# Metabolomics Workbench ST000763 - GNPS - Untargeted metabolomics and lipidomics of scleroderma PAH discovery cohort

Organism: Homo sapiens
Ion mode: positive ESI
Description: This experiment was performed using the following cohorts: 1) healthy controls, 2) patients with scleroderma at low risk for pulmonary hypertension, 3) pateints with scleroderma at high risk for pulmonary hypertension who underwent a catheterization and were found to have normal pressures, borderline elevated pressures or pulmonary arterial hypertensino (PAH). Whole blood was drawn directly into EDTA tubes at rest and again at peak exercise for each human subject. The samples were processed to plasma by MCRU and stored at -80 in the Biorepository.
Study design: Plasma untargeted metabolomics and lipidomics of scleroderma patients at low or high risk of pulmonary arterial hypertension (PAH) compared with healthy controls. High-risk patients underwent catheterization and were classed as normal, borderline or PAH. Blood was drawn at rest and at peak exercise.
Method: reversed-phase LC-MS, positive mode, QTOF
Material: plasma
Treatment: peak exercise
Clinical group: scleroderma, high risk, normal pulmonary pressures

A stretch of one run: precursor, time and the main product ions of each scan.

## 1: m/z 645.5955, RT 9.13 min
- TALL (over 30%): 645.5982
- MEDIUM (5 to 30%): 98.9839	183.2149	281.1884	463.3906
- SHORT (up to 5%): 57.0737	71.0898	85.1032	88.1082	99.1184	113.1327	127.1465	133.0847	141.1666	177.1189	255.1489	281.2086	363.2976	365.3171	369.3416	369.3595	370.3493	415.2525	459.2819	460.2751	627.5943	627.6465

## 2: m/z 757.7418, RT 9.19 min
- TALL (over 30%): 100.1132	757.7408
- MEDIUM (5 to 30%): 697.5850
- SHORT (up to 5%): 55.0570	83.0869	337.2418	338.2446

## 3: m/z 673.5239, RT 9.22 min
- TALL (over 30%): 638.6147
- MEDIUM (5 to 30%): 358.3374
- SHORT (up to 5%): 358.3509	369.3520	575.5134	656.6243	673.5302

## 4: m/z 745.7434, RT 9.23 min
- TALL (over 30%): 88.0767	88.1135
- SHORT (up to 5%): 604.5367	630.5326	680.6086	687.5576

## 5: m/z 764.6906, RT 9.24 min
- TALL (over 30%): 764.6868
- MEDIUM (5 to 30%): 100.1132	579.5306	682.6237	702.5989
- SHORT (up to 5%): 102.1292	343.2588	367.3391	369.3494	466.3933	602.5183	617.1743	647.5755	679.6083	680.6104	681.6230	746.6788

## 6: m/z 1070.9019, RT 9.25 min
- TALL (over 30%): 413.2660	680.6169
- SHORT (up to 5%): 414.2679	429.3692

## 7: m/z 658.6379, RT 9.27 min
- TALL (over 30%): 658.6475
- MEDIUM (5 to 30%): 369.3517	640.6287
- SHORT (up to 5%): 360.3531	367.3356	593.3775	641.5883

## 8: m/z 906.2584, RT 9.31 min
- TALL (over 30%): 906.2590
- MEDIUM (5 to 30%): 355.0698	429.0884
- SHORT (up to 5%): 147.0646	207.0322	221.0844	266.9991	281.0507	295.1050	341.0184	400.9857	415.0370	489.0564	503.1101	577.1248	651.1484	889.2297

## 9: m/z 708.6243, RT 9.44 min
- TALL (over 30%): 708.6232
- MEDIUM (5 to 30%): 295.2267	367.3345	369.3490	411.3625
- SHORT (up to 5%): 88.1140	100.1097	135.1143	147.1166	175.1493	243.2135	255.2050	277.2169	313.2634	370.3544	370.3686	371.3568	385.3503	393.3521	413.2651	551.3524	593.5234	593.5367	593.5494	593.5933	648.1504	663.4537	663.5573	663.6036	667.2279	673.5301	673.6251	673.6701	676.6295	691.5950	691.6674

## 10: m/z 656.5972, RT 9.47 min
- TALL (over 30%): 369.3524	656.5981
- MEDIUM (5 to 30%): 309.0464	439.3803	591.3727	621.4227	639.4330	639.5644
- SHORT (up to 5%): 147.1158	161.1324	271.2238	281.0146	287.2770	297.0116	337.0731	383.3371	467.3961	467.4195	495.4404	549.3141	579.3302	639.5920

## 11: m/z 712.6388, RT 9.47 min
- TALL (over 30%): 712.6374
- MEDIUM (5 to 30%): 411.3442	439.3743	467.4092	495.4381	579.5329
- SHORT (up to 5%): 343.2187	343.2357	344.2293	369.3484	369.3632	383.3115	395.3643	397.3845	413.3688	429.3817	430.3912	453.3980	495.4741	523.4725	551.5016	652.1418	653.1182	695.6072

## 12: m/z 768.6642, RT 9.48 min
- TALL (over 30%): 768.6667
- MEDIUM (5 to 30%): 151.0752	184.0739	191.1059	627.5273	653.5459	751.6333
- SHORT (up to 5%): 59.0616	95.0865	135.1154	149.1309	191.1800	205.1204	205.1991	219.1343	259.2381	287.2037	310.3132	397.3064	465.3726	477.3691	490.4946	545.5096	551.4797	579.5114	579.5309	601.5739	627.5544	667.5420	669.5783	733.7047	750.5336	750.7379	751.5400	751.7082	766.2440

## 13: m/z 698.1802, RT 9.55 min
- TALL (over 30%): 638.1564	698.1790
- MEDIUM (5 to 30%): 521.1381	594.1677	656.1655
- SHORT (up to 5%): 498.1477	579.1449

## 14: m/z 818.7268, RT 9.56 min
- TALL (over 30%): 818.7155
- MEDIUM (5 to 30%): 184.0730	784.5865	800.5806
- SHORT (up to 5%): 88.1111	519.4226	520.4405	521.4413	521.4624	546.4564	575.4927	577.5106	579.4974	601.5171	616.1926	633.5726	730.4993	758.5130	758.5872	759.5208	760.5807	782.5613	800.5532	800.7623	801.5880	801.6542	801.6992	801.8009

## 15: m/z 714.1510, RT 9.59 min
- TALL (over 30%): 654.1250	714.1486
- MEDIUM (5 to 30%): 610.1240	672.1248
- SHORT (up to 5%): 286.3119	467.4076	599.5025	615.1814	616.1795	653.9197

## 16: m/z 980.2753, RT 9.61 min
- TALL (over 30%): 980.2752
- MEDIUM (5 to 30%): 281.0496	355.0709	429.0902	503.1090	963.7275
- SHORT (up to 5%): 147.0647	207.0343	221.0845	291.2326	295.1023	326.9578	341.0172	369.1182	415.0352	489.0522	577.1328	655.4921	822.6693	898.7010	963.2270	963.2670

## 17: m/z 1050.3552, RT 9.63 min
- TALL (over 30%): 184.0731	1050.3463
- MEDIUM (5 to 30%): 88.1144	768.6550	793.6487	983.7803	1015.8737
- SHORT (up to 5%): 100.1163	125.0000	185.0807	696.3151	898.6764	937.5442	965.4745	997.8411	1015.8130

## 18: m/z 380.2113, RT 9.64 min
- TALL (over 30%): 102.1291	279.0987
- MEDIUM (5 to 30%): 88.1138	166.0990	195.1257	196.1467	251.0405	259.9389	297.2210	338.9608	363.3183
- SHORT (up to 5%): 60.0806	60.0839	84.0855	100.1137	127.0880	149.0240	201.0565	279.0783	293.2076

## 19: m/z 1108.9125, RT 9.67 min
- TALL (over 30%): 1108.9078
- MEDIUM (5 to 30%): 369.3513	705.5284
- SHORT (up to 5%): 147.1142	161.1304	184.0702	265.2511	395.3720	397.2601	397.3830	405.2569	405.2746	423.2707	425.2897	677.4874	677.5085	679.4991	679.5196	679.5536	687.5379	848.6791	902.5870	923.5140	1025.5415	1025.5831	1048.8240	1050.9208	1073.8668	1073.9193	1091.8966	1091.9459

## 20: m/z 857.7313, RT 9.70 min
- TALL (over 30%): 857.7318
- MEDIUM (5 to 30%): 429.3725	762.5033	792.5523
- SHORT (up to 5%): 59.0632	88.1130	184.0699	545.4589	547.4733	560.4684	573.4642	597.4821	599.4895	599.5117	601.5043	602.5074	758.5672	761.4718	774.5464	797.4296	797.4721	822.6010	822.6246	822.6983	839.7662	840.6882

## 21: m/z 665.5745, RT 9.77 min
- TALL (over 30%): 367.3333	369.3528	665.5844
- MEDIUM (5 to 30%): 147.1167	161.1348	297.2375	383.3281	385.3446	609.3911	609.4015	630.5267	630.5482	647.5738	648.6737
- SHORT (up to 5%): 135.1129	189.1674	219.1714	279.2362	370.3644	401.3317	496.2870	553.3190	648.5424	648.5610

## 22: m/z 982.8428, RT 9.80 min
- TALL (over 30%): 900.7113	982.8312
- MEDIUM (5 to 30%): 965.7305
- SHORT (up to 5%): 88.1133	897.6956	899.7175	924.7090

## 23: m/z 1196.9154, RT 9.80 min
- TALL (over 30%): 1196.9143
- MEDIUM (5 to 30%): 627.5352	768.5507
- SHORT (up to 5%): 428.3628	570.3870	626.5317	629.5383	766.5346	767.5426	900.7067

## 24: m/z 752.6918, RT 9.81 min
- TALL (over 30%): 752.6892
- MEDIUM (5 to 30%): 88.1133
- SHORT (up to 5%): 88.0768	88.0911	361.2718	369.3519	389.2979	392.2919	611.5275	717.6844	734.7538	735.4957	735.5694

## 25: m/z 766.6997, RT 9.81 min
- TALL (over 30%): 766.6893
- MEDIUM (5 to 30%): 467.4112	493.4232	495.4439	521.4521	549.4860	551.5032	577.5220
- SHORT (up to 5%): 102.1282	184.0725	313.2721	465.3886	523.4680	579.5208	581.5425	605.5443	651.5184	731.7424	748.7635

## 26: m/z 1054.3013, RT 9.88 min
- TALL (over 30%): 1054.2963
- MEDIUM (5 to 30%): 281.0499	355.0688	429.0863
- SHORT (up to 5%): 147.0651	184.0726	207.0321	221.0840	266.9996	295.1007	326.9665	341.0196	369.1235	415.0436	503.1050	577.1214	1037.2740

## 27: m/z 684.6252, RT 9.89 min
- TALL (over 30%): 369.3503	684.6240
- MEDIUM (5 to 30%): 649.5919
- SHORT (up to 5%): 81.0719	161.1267	175.1463	203.1806	215.1754	219.2111	229.1952	243.2144	257.2243	287.2702	313.2784	387.3633	428.3776	439.3895	467.4122	523.4759	580.5290	616.1721	649.6505	667.6505

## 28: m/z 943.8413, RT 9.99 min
- TALL (over 30%): 943.8338
- MEDIUM (5 to 30%): 88.1135
- SHORT (up to 5%): 88.0788	89.1168	102.1310	575.4800	599.4993	601.5247	602.5374	621.4910	644.4289	663.4254	665.4539	875.7164	885.7539	901.7193	908.8402	926.7595

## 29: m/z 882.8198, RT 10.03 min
- TALL (over 30%): 561.4874	563.5032	625.5181	864.8174	865.7266
- MEDIUM (5 to 30%): 203.1794	262.2531	264.2677	269.2260	287.2354	299.2594	337.2702	339.2891	535.4751	537.4855	575.5032	577.5218	583.4750	584.5825	585.4868	586.5906	587.5010	597.4954	601.5148	602.5858	609.4900	611.5051	623.5045	800.6749
- SHORT (up to 5%): 578.5916

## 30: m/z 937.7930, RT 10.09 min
- TALL (over 30%): 937.7955
- MEDIUM (5 to 30%): 852.7098
- SHORT (up to 5%): 59.0630	855.7225	919.8212	934.8145

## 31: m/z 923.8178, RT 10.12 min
- TALL (over 30%): 575.5035	576.5062	601.5186	602.5222	624.5066	625.5193	626.5219	650.5222	906.7624
- MEDIUM (5 to 30%): 287.2367	313.2554	314.2580	337.2740	339.2895	600.5067	623.5034	649.5186	652.5378	888.7524	920.8331
- SHORT (up to 5%): 201.1630	203.1790	263.2368	269.2264	270.2303	288.2404	295.2426	338.2782	340.2933	574.4904	599.5036	604.5378	628.5369	651.5339

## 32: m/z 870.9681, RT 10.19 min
- TALL (over 30%): 233.1888	571.4741	573.4857	575.5059	597.4855	599.5048	603.5396	853.7316
- MEDIUM (5 to 30%): 261.2176	337.2665	549.4843	575.4714	590.5978	601.5109	783.6003	835.7047
- SHORT (up to 5%): 237.2221	263.2399	337.2817	577.5193	852.8481

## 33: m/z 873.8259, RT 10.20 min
- TALL (over 30%): 573.4875	574.4908	575.5017	576.5046	577.5181	578.5214	599.5023	600.5059	602.5209	856.7453
- MEDIUM (5 to 30%): 261.2218	263.2375	313.2746	601.5197	604.5378	838.7371	870.9849
- SHORT (up to 5%): 239.2372	243.2116	245.2272	262.2254	264.2409	314.2771	319.2640	337.2747	339.2900	340.2938	603.5345

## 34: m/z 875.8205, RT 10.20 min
- TALL (over 30%): 575.4976	576.5045	577.5098	578.5144	600.5061	601.5113	602.5153	858.7537
- MEDIUM (5 to 30%): 574.4911	579.5240	580.5292	599.5015	603.5240	604.5312	840.7415
- SHORT (up to 5%): 261.2210	262.2249	263.2328	264.2392	314.2766	340.2917	573.4872	857.7516	872.9783

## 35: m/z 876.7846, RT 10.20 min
- TALL (over 30%): 876.7831
- MEDIUM (5 to 30%): 576.5021	577.5074	578.5132	579.5175	601.5076	602.5141	603.5173	859.7543
- SHORT (up to 5%): 262.2272	574.4919	575.4971	580.5295	581.5270	600.5083	604.5317	605.5363	841.7461	873.9650

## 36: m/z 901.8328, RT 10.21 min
- TALL (over 30%): 600.5060	601.5113	602.5169	603.5252	604.5294	884.7689
- MEDIUM (5 to 30%): 599.5023	605.5418	606.5425	866.7557
- SHORT (up to 5%): 263.2344	264.2389	265.2471	339.2865	340.2910	576.5046	577.5104	578.5118	627.5279	628.5305	883.7705	898.9200

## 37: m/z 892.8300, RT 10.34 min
- TALL (over 30%): 892.8213
- MEDIUM (5 to 30%): 88.1145	552.4958	827.6683	857.7021
- SHORT (up to 5%): 59.0629	60.0795	264.2722	295.0648	323.0925	550.4771	552.5439	575.3849	575.4885	576.5030	576.5267	577.5153	577.5316	579.5315	612.4987	622.5013	799.5928	827.6245	857.6738	857.7582	875.6950	875.7202	875.7765

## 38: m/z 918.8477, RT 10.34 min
- TALL (over 30%): 613.8911	614.8957	918.8402
- MEDIUM (5 to 30%): 88.1135	612.8839
- SHORT (up to 5%): 615.9007

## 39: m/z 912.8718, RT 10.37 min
- TALL (over 30%): 608.8608	609.8678	610.8733	611.8808	612.8853	894.8652
- MEDIUM (5 to 30%): 264.2691	591.5328	599.5025	607.8557	612.6068	613.5244	613.8904	615.5348	625.5206	895.7806
- SHORT (up to 5%): 563.5070	577.5192	589.5212	614.8940	617.5510	632.6323	639.5354	653.5518

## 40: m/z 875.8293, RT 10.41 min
- TALL (over 30%): 575.5032	576.5057	577.5178	578.5209	601.5186	602.5216	858.7634
- MEDIUM (5 to 30%): 573.4859	574.4911	580.5368	603.5352	604.5376	840.7534
- SHORT (up to 5%): 263.2367	264.2403	265.2525	313.2744	314.2777	339.2898	340.2930	551.5010	552.5043	579.5306	872.9855
